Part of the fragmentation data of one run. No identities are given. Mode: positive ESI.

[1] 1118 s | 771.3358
**over 25%** 771.3417
**up to 25%** 399.2217,509.2314,610.3181,656.2921,753.2873

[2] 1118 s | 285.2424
**over 25%** 93.0666,121.0234,153.9952,163.0413
**up to 25%** 55.9339,67.0560,70.0665,79.0589,84.9599,98.9624,105.0675,121.1068,128.0626,133.0667,141.0761,225.0905,249.1552

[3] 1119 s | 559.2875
**over 25%** 240.1044,541.2702,559.2841
**up to 25%** 120.0784,137.0744,243.1108,362.1600,387.1526

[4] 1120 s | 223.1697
**over 25%** 191.0018,207.0326
**up to 25%** 73.0486,73.0578,75.0301,93.0341,115.0048,118.9987,132.9252,133.0139,134.9972,137.0051,145.0548,149.0195,160.9521,162.9672,164.9832,175.9791,178.9657,189.0217,209.0143

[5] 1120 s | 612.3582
**over 25%** 155.1054,173.1137,221.0890,255.1453,266.9951,268.9878,281.0448,295.2317,355.0745,356.0771,357.0703
**up to 25%** 73.0450,137.0952,147.0640,212.0734,229.0760,267.0147,277.2133,287.1425,287.1544,357.0511

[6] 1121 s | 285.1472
**over 25%** 121.0279,153.9954,183.0231,239.0757
**up to 25%** 79.0578,93.0729,105.0666,109.1013,111.9871,133.0742,151.0712,160.0835,163.0316,171.0210

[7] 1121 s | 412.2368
**over 25%** 81.0764,109.1002,149.1387,195.1370,277.2229,341.1664,359.1924,394.1428,412.2376
**up to 25%** 70.0714,86.1028,107.0888,120.0825,147.1154,155.1150,171.1138,194.1166,206.1198,321.1041

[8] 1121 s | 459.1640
**over 25%** 167.0710,181.0483,195.0626,217.0855,247.0768,335.0966,367.1224,371.1412
**up to 25%** 107.0541,124.0569,156.0541,217.1007,219.0706,231.0780,269.0851,284.0755,305.0713,315.0609,315.0859,339.1245,351.1650,367.1006,399.1218,399.1352,399.1514,413.2201,459.1604

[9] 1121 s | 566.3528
**over 25%** 229.1544
**up to 25%** 70.0679,86.0995,342.2373,378.0928,401.1304,435.2459,566.3547

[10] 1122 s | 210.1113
**over 25%** 87.0457,118.0630,136.0774
**up to 25%** 56.9668,67.0583,68.0483,69.0379,71.9545,78.0365,80.0469,94.0653,100.9314,108.0438,108.0775,136.0629,180.0869

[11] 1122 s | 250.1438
**over 25%** 86.1001,91.0559
**up to 25%** 79.0590,204.1363

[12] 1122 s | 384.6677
**over 25%** 120.0821,140.0054,249.0906,251.0221,279.0427,293.1389
**up to 25%** 84.0461,103.0536,107.0486,151.0408,167.0126,268.0835,286.1222,297.1429,353.1086,364.1057,380.1906

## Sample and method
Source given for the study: vinegar
Instrument: Agilent 5977B,  TripleTOF5600
Material: commercial vinegar
Data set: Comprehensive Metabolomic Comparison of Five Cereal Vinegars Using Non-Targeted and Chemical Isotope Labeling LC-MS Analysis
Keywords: GC-MS, LC-MS
MassIVE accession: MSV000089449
